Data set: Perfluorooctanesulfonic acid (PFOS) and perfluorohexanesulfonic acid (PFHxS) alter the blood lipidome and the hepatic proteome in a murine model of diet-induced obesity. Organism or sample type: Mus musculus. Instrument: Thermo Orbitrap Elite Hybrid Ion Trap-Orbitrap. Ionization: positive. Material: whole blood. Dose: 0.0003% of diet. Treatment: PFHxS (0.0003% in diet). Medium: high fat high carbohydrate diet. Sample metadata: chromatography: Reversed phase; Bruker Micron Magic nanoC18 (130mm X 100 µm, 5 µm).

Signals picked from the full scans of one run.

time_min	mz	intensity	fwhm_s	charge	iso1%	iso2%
22.89	457.233	1.5e3	27	-	-	-
22.89	463.267	8.8e2	18	-	-	-
22.94	432.091	1.3e3	30	-	-	-
22.94	433.158	8.3e2	18	-	-	-
23.04	413.077	3.0e3	32	1	28	-
23.04	452.870	1.9e3	31	-	-	-
23.04	666.391	7.8e2	16	-	-	-
23.09	719.406	1.5e4	12	1	41	6
23.09	741.388	1.3e4	14	1	36	10
23.09	587.327	5.7e3	14	1	30	-
23.09	382.189	5.0e3	10	2	40	-
23.09	371.198	4.6e3	12	2	28	-
23.09	647.158	4.4e3	12	1	27	-
23.09	499.275	2.5e3	18	1	23	-
23.09	379.180	2.3e3	14	2	47	-
23.09	379.711	2.3e3	12	2	48	-
23.09	604.354	2.1e3	18	1	31	-
23.09	625.176	2.1e3	14	-	-	-
23.09	377.233	1.8e3	18	-	-	-
23.09	560.328	1.2e3	19	-	-	-
23.09	516.301	8.0e2	12	-	-	-
23.12	609.309	5.7e3	14	1	26	-
23.12	360.207	5.5e3	12	2	40	-
23.12	543.301	4.8e3	14	1	34	-
23.12	368.720	4.5e3	14	2	36	-
23.12	565.283	4.2e3	14	1	28	-
23.12	521.257	1.9e3	16	1	33	-
23.12	477.231	8.2e2	21	-	-	-
23.14	479.246	3.0e3	21	2	53	-
23.14	468.255	2.5e3	19	2	49	-
23.17	457.264	6.1e3	17	2	38	-
23.17	476.769	1.7e3	27	2	53	-
23.17	567.299	8.5e2	32	-	-	-
23.17	913.522	8.1e2	27	-	-	-
23.20	465.778	3.9e3	20	2	45	-
23.20	701.393	3.8e3	11	1	29	-
23.20	474.291	1.5e3	25	2	58	-
23.20	547.332	1.2e3	18	-	-	-
23.20	369.122	1.2e3	135	1	37	-
23.20	476.238	1.1e3	29	2	58	-
23.24	696.437	1.3e4	11	1	33	9
23.24	679.411	5.2e3	11	1	36	-
23.24	503.306	1.6e3	11	-	-	-
23.24	569.314	1.2e3	13	-	-	-
23.33	431.092	1.5e3	281	-	-	-
23.35	566.428	1.1e3	12	-	-	-
23.37	495.196	1.2e3	34	-	-	-
23.37	473.215	1.0e3	28	-	-	-
23.47	384.207	1.1e3	29	-	-	-
23.50	957.548	9.7e2	16	1	59	-
23.53	382.220	6.3e3	11	2	32	-
23.53	763.432	5.8e3	11	1	47	-
23.53	390.733	5.8e3	13	2	54	-
23.53	631.353	4.1e3	14	1	28	-
23.53	785.414	4.1e3	13	1	46	11
23.53	393.211	3.9e3	11	2	44	-
23.53	587.327	3.8e3	15	-	-	-
23.53	496.304	3.1e3	18	2	43	-
23.53	401.724	2.9e3	13	2	34	-
23.53	399.246	2.8e3	11	2	31	-
23.53	648.380	2.1e3	15	-	-	-
23.53	401.193	1.8e3	13	2	50	-
23.53	654.339	1.1e3	15	-	-	-
23.53	560.328	1.1e3	17	-	-	-
23.53	566.286	8.1e2	15	-	-	-
23.53	536.282	8.0e2	26	-	-	-
23.53	737.417	7.6e2	91	-	-	-
23.57	487.791	7.0e3	18	2	59	-
23.57	383.204	4.4e3	52	-	-	-
23.57	404.202	3.9e3	12	2	41	-
23.57	498.251	1.9e3	18	2	45	-
23.57	611.161	1.8e3	14	-	-	-
23.57	974.574	9.0e2	15	-	-	-
23.61	479.278	9.7e3	18	2	43	-
23.61	633.143	4.1e3	13	1	35	-
23.61	490.269	3.4e3	20	2	68	-
23.61	498.782	3.3e3	18	2	46	-
23.61	370.736	1.0e3	17	-	-	-
23.63	501.260	4.7e3	18	2	49	-
23.63	538.760	9.5e2	37	-	-	-
23.66	740.464	6.2e3	11	1	42	11
23.66	736.433	3.3e3	11	1	41	-
23.66	723.437	3.1e3	11	1	29	-
23.66	719.406	2.1e3	15	1	39	-
23.66	480.281	1.7e3	18	-	-	-
23.66	745.419	1.7e3	10	1	30	-
23.66	569.315	1.4e3	13	-	-	-
23.66	362.222	1.2e3	11	-	-	-
23.66	503.306	8.6e2	10	-	-	-
23.71	472.114	1.2e3	14	-	-	-
23.71	564.359	8.5e2	10	-	-	-
23.73	560.773	1.4e3	22	2	57	-
23.75	541.269	1.1e3	35	-	-	-
23.75	569.287	1.0e3	17	-	-	-
23.75	571.764	9.3e2	25	-	-	-
23.75	443.273	7.9e2	18	-	-	-
23.78	549.782	1.1e3	26	-	-	-
23.84	523.272	9.1e3	18	2	39	-
23.84	781.443	1.1e3	71	-	-	-
23.84	558.296	1.1e3	31	2	80	-
23.87	512.282	7.8e3	18	2	45	-
23.87	550.284	9.6e2	18	-	-	-
23.90	501.291	1.8e4	18	2	53	-
23.90	509.804	1.3e4	20	2	53	-
23.90	520.795	6.9e3	16	2	49	-
23.90	518.317	5.5e3	18	2	49	-
23.90	485.113	9.1e2	43	-	-	-
23.92	675.380	3.2e3	15	1	27	-
23.92	520.264	2.7e3	18	2	58	-
23.92	829.440	2.3e3	11	1	51	-
23.92	574.242	1.2e3	50	2	49	-
23.92	847.451	9.7e2	62	-	-	-
23.92	477.184	9.5e2	12	-	-	-
23.92	609.349	8.4e2	21	-	-	-
23.96	412.746	8.5e3	13	2	55	-
23.96	404.233	7.5e3	9	2	42	-
23.96	824.485	6.4e3	13	1	35	14
23.96	426.215	5.4e3	13	2	44	-
23.96	415.224	3.8e3	13	2	45	-
23.96	631.353	3.7e3	13	1	29	-
23.96	423.737	3.3e3	15	2	38	-
23.96	653.335	3.2e3	15	-	-	-
23.96	421.260	2.8e3	13	2	48	-
23.96	807.458	2.8e3	13	1	47	-
23.96	697.361	2.5e3	17	1	44	-
23.96	423.206	2.2e3	11	-	-	-
23.96	692.406	2.2e3	20	1	28	-
23.96	524.276	1.5e3	18	-	-	-
23.96	610.313	8.2e2	20	-	-	-
24.00	600.869	1.2e3	197	-	-	-
24.00	690.159	8.2e2	10	-	-	-
24.06	579.122	2.8e3	564	-	-	-
24.06	392.749	1.3e3	14	-	-	-
24.06	406.218	8.5e2	10	-	-	-
24.06	709.825	8.1e2	89	-	-	-
24.08	784.490	2.6e3	10	1	43	-
24.08	384.235	1.7e3	12	-	-	-
24.08	563.282	1.6e3	29	-	-	-
24.08	591.359	1.1e3	18	-	-	-
24.08	395.227	9.2e2	10	-	-	-
24.08	613.341	8.8e2	10	-	-	-
24.08	781.461	8.8e2	14	-	-	-
24.08	657.367	8.2e2	15	-	-	-
24.12	580.309	1.7e3	32	1	37	-
24.12	572.297	1.0e3	32	-	-	-
24.12	359.064	7.8e2	57	-	-	-
24.17	597.133	9.0e2	38	-	-	-
24.20	542.808	1.2e4	17	2	48	-
24.20	545.286	1.2e4	17	2	56	-
24.20	534.295	1.2e4	19	2	53	-
24.20	540.330	8.7e3	17	2	53	-
24.20	542.277	4.0e3	19	2	67	-
24.20	582.787	2.5e3	21	-	-	-
24.20	869.495	1.9e3	54	1	41	-
24.20	913.521	1.6e3	67	-	-	-
24.20	825.469	1.5e3	74	-	-	-
24.20	563.784	1.0e3	35	-	-	-
24.20	935.503	9.1e2	55	-	-	-
24.20	593.778	8.4e2	24	2	58	-
24.22	571.795	1.7e3	38	-	-	-
24.22	596.255	1.2e3	38	2	84	-
24.22	591.300	1.1e3	42	2	50	-
24.22	891.477	8.9e2	69	-	-	-
24.22	574.273	8.6e2	36	-	-	-
24.27	580.810	9.6e2	22	2	64	-
24.27	583.288	8.2e2	49	-	-	-
24.29	391.209	2.5e3	27	-	-	-
24.29	382.015	9.1e2	37	-	-	-
24.29	676.383	7.7e2	21	-	-	-
24.33	426.246	5.8e3	14	2	37	-
24.33	448.228	4.2e3	11	2	39	-
24.33	437.237	3.8e3	14	2	34	-
24.33	868.511	2.5e3	14	1	40	30
24.33	393.225	1.7e3	51	-	-	-
24.33	851.485	1.2e3	20	-	-	-
24.33	873.467	9.4e2	13	-	-	-
24.37	434.759	8.5e3	14	2	37	-
24.37	445.750	3.7e3	14	2	39	-
24.37	443.273	2.8e3	11	2	37	-
24.37	719.406	2.0e3	14	-	-	-
24.40	360.033	1.5e3	76	-	-	-
24.45	414.762	9.8e2	11	-	-	-
24.45	607.277	8.1e2	20	2	89	-
24.45	670.151	7.9e2	72	-	-	-
24.51	562.343	9.6e3	20	2	57	-
24.51	431.225	2.7e3	13	-	-	-
24.51	602.322	2.3e3	28	2	52	-
24.51	604.799	2.0e3	31	2	59	-
24.51	585.295	1.9e3	42	2	62	-
24.51	613.313	1.3e3	41	2	46	-
24.51	596.286	1.1e3	35	-	-	-
24.51	914.525	8.8e2	66	-	-	-
24.55	556.308	1.5e4	20	2	51	-
24.55	567.299	1.2e4	17	2	44	-
24.55	564.821	1.1e4	20	2	57	-
24.55	564.290	5.2e3	17	2	47	-
24.55	593.809	2.1e3	35	2	62	-
24.55	618.268	1.2e3	51	2	65	-
24.55	572.276	8.6e2	12	-	-	-
24.59	615.791	9.0e2	46	2	68	-
